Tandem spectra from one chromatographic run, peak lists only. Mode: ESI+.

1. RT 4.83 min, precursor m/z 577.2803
577.2800/100
575.2619/5
571.2736/2
475.3154/2
461.3003/2
459.3416/2
459.2897/2
457.3360/2
417.3220/2
400.3317/1
399.3156/1
381.3118/2
309.1768/2
309.1329/2
292.1559/2
291.1486/5
289.1502/2
255.2096/2
253.2034/2
251.0838/2
147.1175/2
142.9360/10

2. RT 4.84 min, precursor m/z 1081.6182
1002.6746/22
1001.6739/39
555.2904/33
550.3377/32
549.3167/33
533.3140/34
531.2935/21
515.2985/40
513.2908/36
498.2982/34
497.2913/74
495.2823/23
479.2808/45
469.3506/33
451.3363/27
434.3277/26
433.3305/100
418.3323/25
417.3359/69
416.3237/23
415.3210/56
399.3224/30

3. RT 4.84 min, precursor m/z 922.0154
922.0100/100
587.2680/7
578.3040/7
577.2645/21
571.2416/8
498.3152/6
491.3182/6
479.2757/8
476.3409/10
475.3469/15
457.3300/11
439.3327/7
418.3470/7
417.3143/17
415.3124/12
415.2680/6
400.3221/6
399.3196/13
313.2102/10
305.1327/8
271.1822/7
199.1080/6

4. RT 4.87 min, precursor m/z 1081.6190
577.2960/12
549.3107/16
515.3049/13
513.2885/12
497.2999/32
495.2651/17
480.2859/13
479.2852/29
475.3411/19
470.3727/15
469.3393/19
457.3336/15
451.3350/24
434.3312/33
433.3331/94
418.3401/15
417.3340/50
416.3236/27
415.3202/100
400.3266/15
399.3238/38
381.3147/12

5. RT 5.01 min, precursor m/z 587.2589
587.2524/100
570.2159/6
569.2482/14
569.1720/8
551.2332/6
509.2821/8
491.3241/13
473.3311/9
473.2957/12
471.3506/8
471.3271/7
471.2752/9
455.3156/6
449.0732/10
411.3180/11
411.2612/7
377.3011/6
343.2364/6
277.0756/7
253.1771/8
158.9919/7
111.0762/6

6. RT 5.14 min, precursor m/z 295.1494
293.1599/14
278.1776/9
277.1580/20
276.1556/100
276.0857/6
260.1410/7
258.1469/6
252.1118/9
237.0931/6
233.1043/6
220.0953/21
218.0565/6
217.1079/10
201.1181/6
192.0422/7
178.0826/24
174.0526/7
159.9599/6
150.0383/8
149.0920/7
130.0595/6
106.0734/6

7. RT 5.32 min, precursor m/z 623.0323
623.0320/80
558.0162/32
541.0087/9
540.0078/100
478.9900/6
477.9884/35
476.9958/4
475.9914/21
457.9756/8
455.9868/18
415.9719/20
413.9746/15
395.9620/6
393.9735/29
353.9530/6
351.9589/9
331.9500/11
329.9569/6
290.9254/7
289.9445/7
287.9429/4
269.9382/6

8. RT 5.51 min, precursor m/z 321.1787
261.1468/66
234.1786/18
233.1521/42
219.0984/38
215.1421/16
207.1020/36
205.1573/18
205.0833/100
191.1051/23
178.0876/15
177.0933/28
173.0907/13
165.0508/16
163.0372/31
159.0796/15
151.0367/21
149.0907/17
145.0996/18
135.0768/13
135.0423/30
123.0435/27
107.0422/15

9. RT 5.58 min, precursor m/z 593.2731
593.2768/100
591.2429/10
573.2579/6
555.2793/9
473.3248/8
426.3065/6
415.3220/7
401.3271/7
397.2962/10
379.3015/8
339.0837/6
337.1020/8
335.2688/7
321.2432/6
296.9477/6
293.2346/7
201.1614/6
199.1466/6
197.1351/6
179.1339/6
142.9401/12
108.0873/8

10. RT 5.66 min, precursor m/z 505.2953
505.2892/100
503.2848/19
445.2685/4
442.3372/5
441.3483/5
439.2968/4
436.2732/4
401.2729/5
376.1267/4
366.2055/4
346.1795/4
294.2493/4
293.1644/4

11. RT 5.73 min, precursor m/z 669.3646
623.0123/5
622.0275/19
591.4121/6
591.2648/3
590.4116/29
589.4026/100
589.2571/3
572.4080/15
572.3467/5
571.3860/27
495.3835/5
477.9971/5
477.9722/4
465.1218/4
420.2042/3
307.2309/3
263.1808/4
255.2146/3
253.1969/4
175.1480/3
142.9298/3
140.0270/3

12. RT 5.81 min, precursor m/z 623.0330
623.0349/95
558.0173/34
541.0043/16
540.0074/100
478.9852/7
477.9860/42
475.9946/25
457.9692/6
455.9867/22
415.9695/19
413.9788/16
395.9679/8
393.9662/24
373.9640/8
351.9593/10
349.9702/6
333.9575/6
331.9498/12
289.9442/9
287.9468/6
269.9331/5
125.9917/6

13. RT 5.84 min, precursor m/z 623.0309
623.0336/87
558.0221/32
541.0098/13
540.0075/100
477.9893/42
475.9936/21
457.9745/6
455.9864/14
415.9740/15
413.9724/14
395.9696/6
393.9653/18
391.9751/5
373.9610/7
353.9433/5
352.9445/5
351.9604/10
333.9413/5
331.9529/14
290.9254/5
289.9449/5
269.9334/6

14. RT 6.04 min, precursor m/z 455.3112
453.3017/100
453.2611/87
399.3119/24
392.2820/23
386.1591/26
381.3082/51
307.1938/26
295.2372/35
255.1585/33
213.1523/24
181.0897/23
177.0906/33
169.1114/24
133.0985/23
125.0333/23
120.0806/25
109.0932/23
102.0640/24

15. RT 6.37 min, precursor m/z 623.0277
623.0302/100
559.0240/4
558.0154/31
541.0125/10
540.0063/94
495.9946/4
477.9856/35
475.9930/28
457.9875/8
455.9878/18
416.9660/4
415.9682/12
413.9786/11
395.9596/5
393.9714/23
354.9452/4
353.9576/5
351.9575/7
331.9547/11
331.9207/4
289.9418/7
287.9447/5

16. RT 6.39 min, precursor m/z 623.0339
623.0307/100
559.0173/6
558.0083/32
541.0090/15
540.0065/97
478.9887/6
477.9879/41
475.9900/27
457.9875/6
455.9819/18
415.9721/15
413.9750/18
393.9688/24
373.9622/6
353.9525/8
351.9577/11
333.9472/6
331.9523/10
311.9440/7
289.9390/10
287.9496/6
274.9346/6

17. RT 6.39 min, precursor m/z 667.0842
624.0307/6
623.0240/12
622.0245/100
621.8831/6
540.0228/9
445.2193/4
420.2298/4
391.2625/5
356.1929/6
341.1937/5
318.8318/4
277.1626/4
263.1475/4
222.0731/5
215.0948/4
184.0748/31
170.9409/5
135.0022/6

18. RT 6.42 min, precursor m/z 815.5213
815.5155/100
745.3090/3
616.2713/3
559.2820/4
423.2522/4
397.2993/4
367.2961/3
362.2843/5
351.1652/3
270.9152/3
248.2002/4
185.0766/5
184.0735/24
141.0858/3

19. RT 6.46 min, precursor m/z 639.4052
639.4050/100
637.2961/1
554.2929/1
553.2978/3
481.1093/1
429.1912/1
367.1521/1
356.9417/1
336.9045/1
331.2308/1
319.2327/1
235.1199/1
215.0993/1
203.0752/1
199.0924/2
184.0711/2
175.1160/1
166.0957/1
164.9095/1
135.0047/1

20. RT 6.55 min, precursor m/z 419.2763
419.2724/100
359.3219/4
359.2453/4
355.2166/4
333.1586/4
293.1459/5
274.1632/4
181.0894/5
151.0332/4
142.0462/4
139.0223/4

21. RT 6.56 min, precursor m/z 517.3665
517.3710/100
455.3446/5
453.3438/5
439.3288/7
431.1674/5
414.3123/6
397.1946/5
396.3332/9
396.2957/6
351.3126/5
339.2980/5
142.9432/11

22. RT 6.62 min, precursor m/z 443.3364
443.3349/100
382.3457/9
365.3211/6
348.1125/5
329.1875/5
241.1905/5
223.1080/6
213.1616/7
187.1458/6
185.1238/6
184.0729/6
175.1550/8
149.1402/6
139.1151/6
135.1123/6
135.0020/7
133.1035/15
131.0831/8
107.0796/6
105.0724/6

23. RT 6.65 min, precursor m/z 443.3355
443.3331/100
383.3207/4
365.3112/10
273.2219/3
213.1625/4
210.1161/3
187.1442/5
175.1439/4
161.1335/4
159.1147/4
135.1494/3
122.1059/3
117.0749/4
105.0730/4

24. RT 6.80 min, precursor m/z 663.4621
663.4626/100
622.0161/13
593.2697/3
539.9895/4
428.7416/2
376.2335/3
261.1185/3
194.9265/3

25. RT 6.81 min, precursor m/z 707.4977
707.4943/100
644.0169/9
625.2932/4
605.4033/4
594.2879/4
593.2722/3
468.3055/3
455.1756/5
422.2500/3
370.2025/4
366.2160/5
345.9778/3
294.8886/4
184.0733/37
134.9994/3

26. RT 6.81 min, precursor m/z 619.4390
619.4397/100
558.0176/34
541.0178/13
540.0042/89
478.9915/7
477.9902/33
475.9969/20
475.9410/6
457.9848/6
455.9908/21
455.9444/7
415.9753/15
413.9750/9
395.9579/6
393.9693/27
373.9664/9
351.9568/8
331.9518/12
329.9430/7
289.9390/8
287.9486/7
269.9422/6

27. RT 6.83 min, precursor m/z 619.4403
619.4368/100
558.0176/35
541.0177/9
540.0040/88
478.9942/6
477.9861/40
475.9950/26
457.9839/6
456.9581/4
455.9866/19
415.9627/13
413.9799/16
395.9633/5
393.9718/25
393.9155/5
353.9575/5
351.9625/8
331.9439/5
329.9548/5
292.9209/7
289.9450/7
269.9366/5

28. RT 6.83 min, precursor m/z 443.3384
443.3329/100
441.3309/43
423.2025/3
384.2489/3
383.3364/10
365.3066/4
309.2565/3
281.2245/7
271.0808/3
227.1804/5
200.1458/4
185.1345/6
163.1144/4
161.1201/4
160.1077/3
158.1037/3
157.0993/4
151.1339/3
149.1262/3
147.1217/6
147.0616/3
124.1208/3

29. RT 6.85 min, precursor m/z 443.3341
443.3332/100
441.3328/16
400.3056/2
365.3281/2
229.2123/1
218.9348/1
199.1480/3
187.1612/1
175.0747/3
159.1144/3
149.1005/2
112.0667/1
95.0774/2

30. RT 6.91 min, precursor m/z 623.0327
623.0306/93
558.0147/39
541.0029/13
540.0045/100
478.9755/7
477.9927/41
475.9944/27
457.9620/6
455.9854/21
415.9725/14
413.9734/17
411.9794/6
395.9589/6
393.9690/27
373.9550/7
353.9597/7
351.9603/10
331.9568/16
290.9286/8
289.9416/9
287.9495/7
125.9881/8

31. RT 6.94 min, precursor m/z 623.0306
623.0292/83
558.0151/25
541.0142/10
540.0048/100
539.9118/6
478.9900/7
477.9922/32
475.9933/26
457.9850/6
455.9851/22
416.9659/5
415.9731/16
413.9783/21
395.9632/6
393.9688/22
353.9563/5
351.9534/10
331.9509/13
289.9370/10
287.9410/8
267.9378/5
125.9888/7

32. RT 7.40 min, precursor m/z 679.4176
679.4184/100
417.2518/3
408.8545/3
377.2763/3
273.1897/4
207.1434/3
200.9487/9
184.0713/7
158.9613/3
135.0014/5
128.9525/3
105.0643/3

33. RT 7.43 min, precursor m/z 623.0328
623.0314/73
559.0186/7
558.0184/40
541.0133/12
540.0064/100
478.9856/7
477.9897/36
475.9902/22
457.9883/10
455.9881/15
416.9746/5
415.9727/8
413.9790/14
393.9686/19
373.9641/6
353.9538/6
352.9377/6
351.9634/10
331.9517/10
290.9249/7
289.9443/7
287.9485/6

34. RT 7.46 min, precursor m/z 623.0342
623.0308/90
558.0175/28
541.0106/10
540.0035/100
494.0074/4
477.9894/33
475.9912/24
457.9763/8
455.9832/22
415.9666/15
413.9777/13
393.9663/24
373.9610/5
353.9554/6
351.9567/9
331.9527/21
290.9250/13
289.9440/16
287.9480/6
204.9744/5
184.0654/4
125.9921/5

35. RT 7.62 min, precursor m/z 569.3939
569.3975/100
567.3204/10
492.3399/7
491.3217/25
491.2184/6
489.3357/7
489.2886/6
441.1829/6
255.0767/5
226.9550/8
226.9099/6
158.9627/7

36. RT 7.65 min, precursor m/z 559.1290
559.1299/100
459.3047/3
369.1503/3
298.2030/3
222.1115/3
218.1042/2
194.9422/2

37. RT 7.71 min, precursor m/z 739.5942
683.2976/5
677.4660/6
465.2460/7
421.2483/6
383.3004/8
382.3021/18
382.2396/7
381.2963/100
381.2507/15
379.2796/8
378.3083/10
377.3002/30
365.2735/7
360.3204/5
244.9830/7
204.0544/8
200.9369/9
184.0679/7
135.0004/6

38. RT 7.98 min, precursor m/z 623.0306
623.0301/79
559.0048/4
558.0182/24
541.0036/12
540.0037/100
478.9925/5
477.9893/39
476.9981/5
475.9966/17
457.9756/7
457.0023/4
455.9855/23
415.9692/14
413.9675/16
395.9654/5
393.9696/28
353.9458/6
351.9561/11
331.9372/11
289.9375/5
274.9300/4
216.9253/4

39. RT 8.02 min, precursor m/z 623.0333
623.0376/84
559.0229/7
558.0248/27
541.0129/18
540.0032/100
494.0026/8
478.9876/6
477.9908/43
475.9941/17
457.9654/8
455.9872/20
415.9709/10
413.9786/13
413.9415/11
393.9710/25
353.9548/6
351.9592/12
331.9436/10
292.9170/6
291.9435/6
290.9195/8
226.9440/8

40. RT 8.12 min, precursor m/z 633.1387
346.7978/23
324.2638/19
244.9725/22
226.9476/100
200.9591/36
184.8877/34
181.0906/24
161.0576/19
158.9632/73

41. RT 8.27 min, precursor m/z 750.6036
415.2721/3
414.2656/25
413.2640/100
360.3236/3
302.1395/2
301.1403/12

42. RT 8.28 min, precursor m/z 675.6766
340.3405/6
339.3356/17
338.3389/100
336.9303/6
321.3120/29
303.3007/20
212.2000/12
200.9527/26
185.0771/6
184.1686/6
184.0722/45
170.1543/6
163.1440/6
149.1288/7
139.1473/8
135.1160/6
128.1069/6
125.0959/6
121.0974/7
114.0918/8
111.1188/6
100.0743/8

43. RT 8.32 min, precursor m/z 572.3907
572.3860/100
569.5515/12
513.3691/19
512.3586/11
492.3375/13
491.3272/19
461.2314/10
460.2717/48
460.2211/7
400.2472/23
348.1401/8
312.2984/8
312.2415/9
284.2854/11
283.2610/8
266.1369/37
249.1285/9
248.1277/37
220.1342/9
202.1231/28
202.0681/6
95.0807/6

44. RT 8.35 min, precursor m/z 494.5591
494.5625/100
492.3380/12
491.3306/9
491.2750/5
380.2191/7
301.8032/5
267.0807/7
184.8623/5
184.8261/5

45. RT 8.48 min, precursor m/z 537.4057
537.4093/100
535.3913/8
470.3210/4
343.2265/4
311.2932/6
311.2665/4
284.2928/6
256.2447/7
255.1525/14
226.9549/5
211.0913/4
204.9603/4
200.9484/40
140.0601/5
135.0029/4
125.0140/4

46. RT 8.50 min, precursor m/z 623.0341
623.0334/95
558.0132/33
541.0064/15
540.0098/100
477.9768/26
475.9844/25
457.9688/11
455.9953/15
415.9743/17
413.9744/22
393.9752/20
353.9505/11
351.9569/15
331.9515/17
329.9595/9
289.9413/9
287.9438/9
226.9461/14
216.9237/18
204.9702/8
200.9497/9
125.9901/9

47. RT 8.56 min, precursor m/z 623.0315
623.0251/100
558.0197/35
541.0086/8
540.0099/85
477.9869/36
475.9935/27
457.9770/10
455.9800/21
416.9727/8
415.9734/14
413.9743/17
393.9661/23
353.9574/6
332.9499/7
331.9458/12
309.9593/6
292.9125/8
263.9404/6
226.9476/13
204.9709/7
200.9506/9
184.9664/6

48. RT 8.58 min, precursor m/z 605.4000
605.3989/100
603.4469/9
546.3978/10
545.3835/33
494.2851/6
493.2816/22
490.3203/7
434.2646/5
433.2356/7
433.0782/5
381.1587/5
321.1340/10
265.0564/5
226.0761/15
225.0738/63
207.0618/14
200.9526/39
200.9001/9
197.0825/9
179.0723/8
161.0553/8
158.9569/8

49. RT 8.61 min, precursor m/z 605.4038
605.4021/96
603.4731/11
603.4369/13
603.3973/6
602.4265/10
546.3882/10
545.3800/32
494.2842/10
493.2713/16
490.3230/5
434.2513/6
433.2497/16
343.1891/4
336.9261/7
281.1416/10
226.0807/14
225.0737/100
207.0628/33
200.9505/41
189.0550/10
179.0668/11
161.0622/12

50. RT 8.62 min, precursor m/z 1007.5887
942.6222/6
941.6142/22
940.5984/68
940.4850/14
940.3700/3
939.6052/100
939.4441/6
938.5635/3
666.8408/4
606.4132/3
532.8528/3
530.8737/3
462.8674/3
430.8830/3
420.8720/5
336.9168/4
294.9464/3
270.9734/3
226.9468/7
216.9261/3
200.9568/7
158.9703/6

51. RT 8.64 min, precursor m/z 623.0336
623.0355/100
559.0263/12
558.0158/33
541.0093/17
540.0056/94
477.9908/66
475.9956/29
455.9888/24
415.9886/10
413.9778/17
413.9368/7
393.9677/19
371.9738/7
353.9702/7
351.9640/20
331.9535/21
309.2814/9
289.9441/21
287.9517/10
226.9530/23
216.9217/8
208.9684/8

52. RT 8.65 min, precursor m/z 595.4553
595.4513/100
593.4215/2
593.2675/10
342.3619/2
340.3648/4
340.3400/3
313.1937/9
313.1638/3
312.3280/9
312.2992/8
311.2944/12
284.2630/4
283.2546/8
254.8871/2
252.8788/11
226.9446/4
200.9494/7
200.9160/2
190.9244/2
184.8870/5
142.9424/2
134.9952/3

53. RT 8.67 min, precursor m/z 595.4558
595.4545/100
593.4338/8
593.2784/23
593.2062/7
457.3275/7
436.3473/5
340.3502/22
320.8608/11
313.1900/14
312.3241/21
312.2906/7
311.2852/15
300.0697/6
283.2583/13
252.8789/11
226.9457/12
218.1171/5
200.9471/12
200.9231/6
184.8820/7
142.9292/8

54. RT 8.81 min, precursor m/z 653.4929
653.4931/100
651.4712/7
425.2330/5
372.2304/10
371.2442/5
320.8701/6
313.1980/8
311.0087/7
310.9255/6
310.8009/6
270.9785/13
252.8823/5
252.8612/7
244.9692/22
243.9849/5
242.9735/5
242.9326/7
226.9476/20
226.8727/5
200.9481/20
184.8961/6
174.9543/15

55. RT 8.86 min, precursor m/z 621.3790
558.0189/10
555.3964/5
554.3877/13
553.3873/43
541.0081/6
540.0026/30
477.9854/13
475.9825/8
455.9936/8
415.9737/9
393.9758/5
393.9268/4
351.9612/6
331.9399/5
315.1799/6
314.1842/19
313.1790/100
289.9425/6
263.1974/9
226.9576/5
216.9249/11
158.9578/4

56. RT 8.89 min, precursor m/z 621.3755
558.0195/47
554.3894/12
553.3876/65
540.9872/12
540.0074/100
539.9022/12
478.9865/12
477.9877/38
475.9939/27
455.9782/26
413.9666/21
393.9695/18
351.9703/13
331.9492/14
314.1829/17
313.1727/90
313.1314/13
289.9449/18
269.9369/12
226.9490/25
216.9206/14
164.9535/12

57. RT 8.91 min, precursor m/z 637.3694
635.4519/17
634.4297/6
571.4022/9
571.3521/8
570.3923/27
570.3027/7
569.9349/4
569.3776/100
547.3103/4
352.8215/4
329.1624/4
311.2946/13
284.8359/4
284.2632/5
283.2532/11
257.0426/4
226.9448/36
200.9526/19
158.9641/22

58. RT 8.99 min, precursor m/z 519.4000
519.4028/100
517.3680/3
479.3622/1
478.3848/1
477.3512/5
330.1756/1
317.8910/1
238.1450/3
237.1458/12
237.0892/1
225.1122/1
217.1032/1
200.9385/2
184.8884/2
179.0971/1
158.9584/1

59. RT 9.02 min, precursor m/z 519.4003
519.4034/100
517.3687/12
279.1754/5
252.8638/4
252.8149/4
247.0775/4
237.1485/13
226.9521/10
200.9472/5
190.9240/4
184.8919/4
158.9599/4

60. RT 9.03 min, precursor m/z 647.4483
647.4498/100
645.4890/9
591.3909/5
536.3455/18
535.3348/33
423.1986/7
343.2294/5
320.8455/6
310.8357/7
310.2356/5
309.9089/5
244.9934/6
242.9319/5
226.9488/14
216.9219/12
213.0618/5
200.9429/6
184.8850/8
174.9455/5
158.9633/8
155.0402/5
135.0013/11

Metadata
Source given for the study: animalia
MS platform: maXis
Preparation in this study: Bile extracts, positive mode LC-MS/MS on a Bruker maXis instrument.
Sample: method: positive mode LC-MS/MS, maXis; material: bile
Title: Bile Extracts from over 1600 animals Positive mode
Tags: Bile Acids, Animals, Bile Salts
Repository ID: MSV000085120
